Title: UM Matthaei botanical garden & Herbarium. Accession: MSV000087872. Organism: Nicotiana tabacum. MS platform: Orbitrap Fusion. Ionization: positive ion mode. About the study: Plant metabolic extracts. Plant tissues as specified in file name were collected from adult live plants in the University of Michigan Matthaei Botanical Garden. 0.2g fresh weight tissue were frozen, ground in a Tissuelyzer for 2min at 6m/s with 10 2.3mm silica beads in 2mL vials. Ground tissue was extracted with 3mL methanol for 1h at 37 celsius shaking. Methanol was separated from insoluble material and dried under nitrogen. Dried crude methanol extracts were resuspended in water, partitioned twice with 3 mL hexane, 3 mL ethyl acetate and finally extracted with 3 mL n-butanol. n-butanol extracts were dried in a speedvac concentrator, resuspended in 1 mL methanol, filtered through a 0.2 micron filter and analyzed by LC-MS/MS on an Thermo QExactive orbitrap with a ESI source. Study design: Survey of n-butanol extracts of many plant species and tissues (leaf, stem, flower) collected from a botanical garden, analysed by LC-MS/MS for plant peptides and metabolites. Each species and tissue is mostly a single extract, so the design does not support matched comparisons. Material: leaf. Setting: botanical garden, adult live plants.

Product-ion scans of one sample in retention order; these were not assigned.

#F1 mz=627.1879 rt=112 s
53.955 (0.031)
64.053 (0.035)
70.010 (0.035)
112.952 (0.036)
143.175 (0.038)
174.039 (1.000)
194.842 (0.038)
208.761 (0.046)
325.087 (0.157)
334.118 (0.100)
334.156 (0.060)
357.784 (0.039)
464.987 (0.042)
590.171 (0.038)

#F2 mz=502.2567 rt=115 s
129.139 (0.036)
155.118 (0.020)
356.150 (0.109)
382.129 (0.082)
399.155 (0.043)
453.202 (0.055)
470.229 (1.000)
484.244 (0.123)
502.254 (0.079)

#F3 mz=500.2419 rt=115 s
112.076 (0.039)
112.112 (0.030)
121.065 (0.023)
129.139 (0.075)
138.092 (0.029)
155.118 (0.032)
172.144 (0.036)
200.176 (0.030)
269.045 (0.037)
354.134 (0.059)
379.128 (0.021)
380.113 (0.035)
397.139 (0.044)
450.204 (0.031)
451.185 (0.025)
468.214 (1.000)
482.230 (0.107)
500.241 (0.593)

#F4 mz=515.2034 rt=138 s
81.053 (0.037)
82.058 (0.034)
152.047 (0.034)
184.089 (0.033)
312.674 (0.035)
334.079 (0.060)
334.122 (0.139)
341.147 (0.062)
469.199 (0.152)
515.203 (1.000)

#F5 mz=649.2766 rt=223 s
103.875 (0.050)
206.129 (0.056)
209.030 (0.051)
246.739 (0.053)
271.178 (0.064)
334.069 (0.069)
334.106 (0.218)
334.191 (0.066)
421.775 (0.091)
469.213 (0.375)
487.223 (0.122)
568.470 (0.061)
573.881 (0.063)
573.970 (0.058)
596.256 (0.055)
619.268 (0.077)
631.261 (0.274)
649.276 (1.000)

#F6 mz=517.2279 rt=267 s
62.008 (0.028)
93.901 (0.031)
135.102 (0.032)
141.052 (0.052)
159.049 (0.028)
185.042 (0.041)
301.057 (0.031)
334.019 (0.072)
334.058 (0.040)
337.127 (0.049)
347.095 (0.083)
349.111 (0.115)
485.200 (1.000)
495.206 (0.029)
499.212 (0.067)
517.226 (0.464)

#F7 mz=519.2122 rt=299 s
52.938 (0.021)
82.927 (0.027)
94.120 (0.023)
149.044 (0.034)
161.997 (0.024)
167.056 (0.076)
253.112 (0.060)
293.142 (0.042)
295.122 (0.723)
299.062 (0.091)
311.153 (0.120)
313.132 (0.098)
334.002 (0.035)
334.037 (0.050)
353.160 (0.040)
473.206 (1.000)
519.208 (0.049)

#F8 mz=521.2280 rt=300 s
82.929 (0.061)
236.897 (0.063)
297.137 (0.303)
300.141 (0.059)
301.060 (0.076)
304.216 (0.076)
313.169 (0.123)
334.010 (0.068)
334.044 (0.162)
334.080 (0.095)
475.223 (1.000)

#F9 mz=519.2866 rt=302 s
82.925 (0.030)
84.081 (0.030)
137.060 (0.185)
145.050 (0.027)
161.060 (0.029)
163.075 (0.046)
165.055 (0.046)
167.056 (0.045)
175.076 (0.035)
191.069 (0.023)
203.070 (0.024)
217.086 (0.053)
289.087 (0.082)
291.101 (0.025)
299.062 (0.095)
307.097 (0.236)
309.112 (0.068)
321.112 (0.239)
323.126 (0.048)
327.125 (0.187)
334.033 (0.072)
334.089 (0.039)
339.123 (0.152)
357.135 (0.079)
388.149 (0.025)
394.270 (0.023)
472.246 (0.072)
519.286 (1.000)

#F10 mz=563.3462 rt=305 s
61.043 (0.026)
82.922 (0.028)
112.876 (0.026)
177.088 (0.224)
193.119 (0.028)
207.099 (0.189)
220.026 (0.028)
223.130 (0.128)
253.142 (0.143)
271.058 (0.032)
283.150 (0.041)
291.301 (0.029)
329.192 (0.034)
333.978 (0.105)
352.951 (0.027)
480.276 (0.061)
530.476 (0.030)
563.349 (1.000)

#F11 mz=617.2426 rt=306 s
317.085 (0.104)
334.021 (0.039)
334.062 (0.047)
431.114 (0.021)
449.127 (1.000)
617.240 (0.938)

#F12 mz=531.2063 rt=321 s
82.926 (0.022)
129.915 (0.021)
177.088 (0.123)
185.043 (0.085)
193.120 (0.033)
207.098 (0.055)
223.130 (0.051)
253.140 (0.026)
267.084 (0.036)
333.999 (0.028)
334.034 (0.081)
334.089 (0.022)
369.152 (1.000)
446.761 (0.027)
531.206 (0.458)

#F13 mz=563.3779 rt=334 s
74.883 (0.047)
135.919 (0.048)
177.089 (1.000)
193.120 (0.110)
207.099 (0.976)
220.992 (0.054)
223.131 (0.527)
253.141 (0.638)
283.152 (0.210)
329.193 (0.173)
334.053 (0.142)
334.088 (0.062)
483.549 (0.053)

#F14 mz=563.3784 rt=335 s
106.984 (0.041)
177.088 (0.982)
193.120 (0.093)
207.099 (1.000)
209.859 (0.058)
215.962 (0.048)
223.131 (0.486)
253.141 (0.639)
272.742 (0.059)
283.152 (0.234)
299.183 (0.056)
329.194 (0.183)
334.036 (0.097)
334.076 (0.167)

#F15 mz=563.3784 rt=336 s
82.925 (0.047)
131.107 (0.063)
167.064 (0.048)
177.088 (0.964)
193.120 (0.105)
207.099 (1.000)
223.130 (0.518)
253.141 (0.714)
283.152 (0.214)
299.186 (0.063)
316.762 (0.047)
329.193 (0.168)
334.061 (0.191)
334.121 (0.056)

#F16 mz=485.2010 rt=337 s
65.086 (0.061)
96.936 (0.051)
146.933 (0.060)
192.217 (0.064)
204.092 (0.056)
317.085 (0.823)
317.690 (0.057)
334.040 (0.134)
334.077 (0.194)
334.146 (0.088)
347.096 (0.173)
349.112 (0.154)
485.200 (1.000)

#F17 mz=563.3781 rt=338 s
69.043 (0.049)
131.107 (0.052)
177.089 (0.923)
193.120 (0.116)
207.099 (1.000)
223.130 (0.528)
253.141 (0.710)
283.151 (0.251)
329.193 (0.080)
554.356 (0.058)

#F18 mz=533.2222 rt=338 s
82.914 (0.032)
115.965 (0.033)
146.078 (0.032)
185.042 (0.155)
271.115 (0.039)
334.046 (0.083)
334.083 (0.088)
371.168 (1.000)
533.219 (0.581)

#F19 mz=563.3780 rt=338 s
122.055 (0.053)
131.107 (0.062)
165.937 (0.051)
174.968 (0.052)
177.089 (0.982)
193.121 (0.156)
207.099 (1.000)
211.006 (0.058)
223.130 (0.498)
253.141 (0.615)
283.153 (0.251)
288.756 (0.056)
329.195 (0.159)
359.197 (0.069)
454.086 (0.069)

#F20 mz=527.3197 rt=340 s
313.126 (0.063)
347.095 (0.091)
348.098 (0.082)
349.111 (0.063)
350.114 (0.067)
485.236 (0.122)
486.240 (1.000)
527.318 (0.929)

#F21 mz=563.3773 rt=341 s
82.918 (0.051)
95.972 (0.051)
123.882 (0.039)
177.088 (1.000)
193.120 (0.090)
207.099 (0.892)
223.130 (0.469)
250.718 (0.043)
253.141 (0.661)
283.152 (0.241)
329.194 (0.160)
334.061 (0.186)
369.222 (0.064)
549.256 (0.053)

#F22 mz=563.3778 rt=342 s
83.867 (0.039)
85.029 (0.057)
110.970 (0.046)
131.107 (0.064)
137.117 (0.043)
177.089 (0.995)
193.120 (0.115)
207.099 (1.000)
223.130 (0.428)
253.141 (0.644)
279.956 (0.055)
283.152 (0.249)
329.194 (0.142)
369.228 (0.067)

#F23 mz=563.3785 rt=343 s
59.050 (0.050)
85.029 (0.093)
177.088 (1.000)
193.119 (0.117)
207.099 (0.920)
223.130 (0.518)
253.140 (0.657)
283.152 (0.185)
329.193 (0.136)
380.808 (0.045)
409.934 (0.046)
453.933 (0.056)
454.527 (0.048)

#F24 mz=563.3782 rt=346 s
83.068 (0.040)
125.865 (0.043)
177.089 (0.902)
186.045 (0.049)
193.121 (0.134)
207.099 (1.000)
223.130 (0.469)
253.141 (0.669)
283.152 (0.234)
299.181 (0.050)
329.193 (0.163)
333.978 (0.088)
334.015 (0.116)
550.407 (0.052)

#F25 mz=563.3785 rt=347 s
66.031 (0.048)
82.921 (0.047)
130.978 (0.042)
158.029 (0.046)
177.088 (0.915)
183.881 (0.046)
193.119 (0.153)
202.802 (0.046)
207.099 (1.000)
223.130 (0.536)
253.141 (0.767)
283.152 (0.159)
299.180 (0.056)
329.194 (0.136)
334.028 (0.058)
334.065 (0.166)
334.141 (0.061)
369.226 (0.063)
450.128 (0.053)
471.661 (0.050)
563.371 (0.152)

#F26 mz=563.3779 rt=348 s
82.935 (0.067)
92.941 (0.044)
169.065 (0.050)
177.088 (0.989)
193.120 (0.154)
207.099 (1.000)
223.131 (0.613)
223.933 (0.056)
253.141 (0.823)
271.158 (0.052)
283.151 (0.245)
299.182 (0.078)
329.193 (0.181)
334.038 (0.104)
334.078 (0.156)
369.227 (0.064)
369.414 (0.065)
421.669 (0.061)
563.375 (0.057)

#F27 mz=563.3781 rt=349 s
59.043 (0.036)
172.167 (0.043)
177.088 (1.000)
193.119 (0.106)
207.099 (0.907)
223.130 (0.439)
253.141 (0.605)
283.152 (0.141)
329.194 (0.094)
333.999 (0.144)

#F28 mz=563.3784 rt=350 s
64.930 (0.035)
78.035 (0.040)
102.892 (0.051)
125.889 (0.042)
167.804 (0.045)
177.088 (0.917)
193.120 (0.121)
207.099 (1.000)
219.146 (0.044)
223.131 (0.426)
253.141 (0.684)
283.152 (0.258)
299.182 (0.077)
329.194 (0.127)
350.882 (0.045)
369.226 (0.071)

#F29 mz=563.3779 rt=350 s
177.089 (1.000)
193.120 (0.111)
207.099 (0.931)
223.131 (0.484)
253.141 (0.775)
283.150 (0.240)
329.193 (0.158)
333.026 (0.060)
334.040 (0.154)
350.216 (0.046)
400.053 (0.046)
499.890 (0.048)

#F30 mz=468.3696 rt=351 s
78.010 (0.052)
82.944 (0.052)
114.934 (0.047)
116.057 (0.053)
151.048 (0.054)
158.118 (0.181)
195.162 (0.059)
238.180 (0.106)
254.211 (0.329)
256.191 (1.000)
259.098 (0.071)
372.333 (0.074)
432.347 (0.694)
450.362 (0.130)

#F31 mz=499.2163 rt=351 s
58.925 (0.025)
191.107 (0.036)
331.100 (1.000)
334.033 (0.086)
334.073 (0.074)
414.970 (0.033)
432.985 (0.033)
473.862 (0.033)
481.275 (0.054)
499.215 (0.663)

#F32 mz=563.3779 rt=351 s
70.934 (0.045)
82.928 (0.053)
131.107 (0.055)
143.815 (0.045)
177.089 (1.000)
193.119 (0.097)
207.099 (0.868)
223.130 (0.503)
253.141 (0.729)
273.126 (0.049)
283.151 (0.303)
286.144 (0.045)
301.161 (0.063)
329.194 (0.169)
333.988 (0.162)
334.044 (0.050)
334.138 (0.054)
561.417 (0.053)

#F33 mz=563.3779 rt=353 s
116.920 (0.059)
177.089 (1.000)
193.120 (0.124)
207.099 (0.932)
223.130 (0.442)
253.141 (0.715)
283.151 (0.232)
299.182 (0.052)
329.193 (0.092)
334.084 (0.147)
334.136 (0.090)
368.324 (0.055)

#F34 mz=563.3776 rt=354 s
177.088 (1.000)
193.120 (0.116)
207.099 (0.981)
213.048 (0.047)
223.130 (0.536)
253.141 (0.712)
283.153 (0.238)
283.179 (0.050)
329.194 (0.136)
522.318 (0.052)

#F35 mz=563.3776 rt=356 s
65.024 (0.041)
123.954 (0.049)
177.088 (1.000)
193.120 (0.075)
207.099 (0.945)
223.130 (0.568)
253.141 (0.691)
283.152 (0.219)
329.195 (0.096)
359.847 (0.049)
465.892 (0.052)

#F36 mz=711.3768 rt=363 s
66.029 (0.023)
75.038 (0.022)
82.932 (0.031)
82.976 (0.023)
163.155 (0.024)
253.055 (0.030)
267.068 (1.000)
268.071 (0.081)
271.064 (0.029)
285.078 (0.359)
286.081 (0.030)
308.094 (0.060)
326.769 (0.029)
334.127 (0.083)
347.131 (0.200)
348.132 (0.032)
365.140 (0.243)
366.145 (0.075)
383.152 (0.765)
384.155 (0.115)
421.801 (0.034)
587.109 (0.028)
598.137 (0.031)

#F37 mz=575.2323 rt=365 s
82.920 (0.028)
85.969 (0.023)
125.130 (0.024)
185.042 (0.066)
214.016 (0.027)
311.110 (0.118)
334.140 (0.088)
413.178 (1.000)
575.230 (0.469)

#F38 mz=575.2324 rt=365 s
82.926 (0.046)
185.042 (0.052)
199.002 (0.045)
226.819 (0.060)
271.213 (0.069)
311.109 (0.079)
334.147 (0.185)
337.029 (0.046)
359.249 (0.054)
413.178 (1.000)
421.819 (0.079)
448.772 (0.051)
575.233 (0.304)

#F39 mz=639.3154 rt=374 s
50.004 (0.051)
67.035 (0.058)
179.998 (0.057)
323.273 (0.062)
334.153 (0.124)
334.193 (0.209)
421.837 (0.097)
505.348 (0.070)
549.134 (0.104)
577.303 (0.072)
639.314 (1.000)

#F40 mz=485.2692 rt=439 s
71.086 (0.039)
89.060 (0.062)
121.065 (0.028)
133.086 (0.037)
155.010 (0.020)
165.091 (0.026)
313.274 (0.234)
337.159 (0.136)
423.233 (1.000)

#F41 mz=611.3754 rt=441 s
94.969 (0.020)
335.262 (0.035)
347.181 (0.210)
372.140 (0.028)
433.255 (0.194)
465.281 (0.068)
493.276 (0.351)
579.351 (0.051)
611.374 (1.000)

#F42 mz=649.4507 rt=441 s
59.050 (0.025)
83.026 (0.026)
84.881 (0.021)
131.107 (0.033)
177.089 (0.854)
193.120 (0.288)
207.099 (0.472)
223.130 (1.000)
253.141 (0.594)
269.173 (0.043)
299.183 (0.093)
369.225 (0.034)
460.356 (0.029)

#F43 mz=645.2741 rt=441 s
134.950 (0.022)
255.085 (0.026)
333.202 (0.082)
381.152 (0.107)
389.230 (0.046)
395.167 (0.107)
413.179 (0.029)
483.149 (0.029)
483.220 (1.000)
645.275 (0.870)

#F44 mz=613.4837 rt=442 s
67.055 (0.079)
81.070 (0.141)
83.086 (0.066)
95.086 (0.187)
100.032 (0.066)
109.101 (0.149)
119.086 (0.075)
133.101 (0.068)
135.116 (0.102)
147.117 (0.065)
161.132 (0.073)
187.147 (0.074)
201.102 (0.079)
259.206 (0.169)
261.221 (0.156)
270.246 (0.070)
311.910 (0.068)
333.243 (0.108)
335.258 (0.233)
337.273 (0.165)
595.469 (0.173)
613.479 (1.000)

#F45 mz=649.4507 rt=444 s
59.050 (0.043)
131.107 (0.052)
177.089 (0.861)
193.120 (0.366)
207.099 (0.494)
223.130 (1.000)
253.141 (0.613)
269.172 (0.091)
283.150 (0.048)
297.168 (0.025)
299.183 (0.098)
369.226 (0.048)

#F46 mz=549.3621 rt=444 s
59.050 (0.039)
115.027 (0.033)
131.107 (0.070)
135.081 (0.529)
163.073 (0.287)
173.096 (0.073)
177.089 (1.000)
179.104 (0.080)
193.119 (0.060)
207.099 (0.836)
209.115 (0.108)
223.130 (0.520)
239.125 (0.187)
253.141 (0.812)
265.180 (0.101)
269.136 (0.159)
277.766 (0.046)
283.152 (0.141)
290.247 (0.034)
293.173 (0.042)
315.178 (0.091)
325.179 (0.207)
327.195 (0.052)
369.223 (0.056)

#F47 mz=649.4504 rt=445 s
59.050 (0.036)
131.107 (0.045)
177.089 (0.881)
193.120 (0.330)
207.099 (0.502)
223.130 (1.000)
251.125 (0.021)
253.141 (0.655)
269.173 (0.084)
283.152 (0.050)
297.167 (0.021)
299.183 (0.090)
369.225 (0.047)

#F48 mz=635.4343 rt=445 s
59.050 (0.036)
81.914 (0.032)
83.073 (0.034)
89.060 (0.063)
109.985 (0.031)
131.107 (0.040)
133.086 (0.048)
161.963 (0.035)
163.073 (0.220)
165.089 (0.037)
177.088 (1.000)
179.104 (0.340)
193.120 (0.311)
207.099 (0.458)
209.115 (0.068)
223.130 (0.947)
239.125 (0.221)
251.124 (0.038)
253.141 (0.378)
255.157 (0.083)
269.135 (0.056)
285.166 (0.086)
325.199 (0.060)
369.228 (0.036)

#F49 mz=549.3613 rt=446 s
59.050 (0.029)
107.050 (0.025)
131.107 (0.064)
135.081 (0.302)
163.073 (0.327)
173.096 (0.045)
177.089 (1.000)
179.104 (0.067)
193.119 (0.107)
207.024 (0.021)
207.099 (0.917)
209.115 (0.092)
223.130 (0.441)
239.125 (0.212)
251.126 (0.042)
253.141 (0.798)
265.180 (0.070)
269.136 (0.119)
283.151 (0.110)
285.167 (0.020)
301.162 (0.025)
315.177 (0.128)
325.180 (0.081)
337.200 (0.021)
369.224 (0.050)

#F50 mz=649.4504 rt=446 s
59.050 (0.032)
131.107 (0.048)
177.089 (0.884)
193.120 (0.349)
207.099 (0.497)
223.130 (1.000)
251.126 (0.025)
253.141 (0.627)
269.172 (0.090)
283.151 (0.052)
297.167 (0.022)
299.183 (0.089)
369.225 (0.049)

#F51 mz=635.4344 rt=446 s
59.050 (0.029)
89.060 (0.022)
131.107 (0.068)
163.073 (0.214)
177.088 (1.000)
179.104 (0.310)
193.120 (0.325)
207.099 (0.404)
209.114 (0.086)
223.130 (0.908)
239.125 (0.238)
251.126 (0.036)
253.141 (0.420)
255.158 (0.081)
267.157 (0.022)
269.136 (0.039)
269.171 (0.023)
285.168 (0.050)
293.171 (0.024)
325.198 (0.035)
339.213 (0.023)
355.207 (0.027)
357.226 (0.020)
369.223 (0.041)
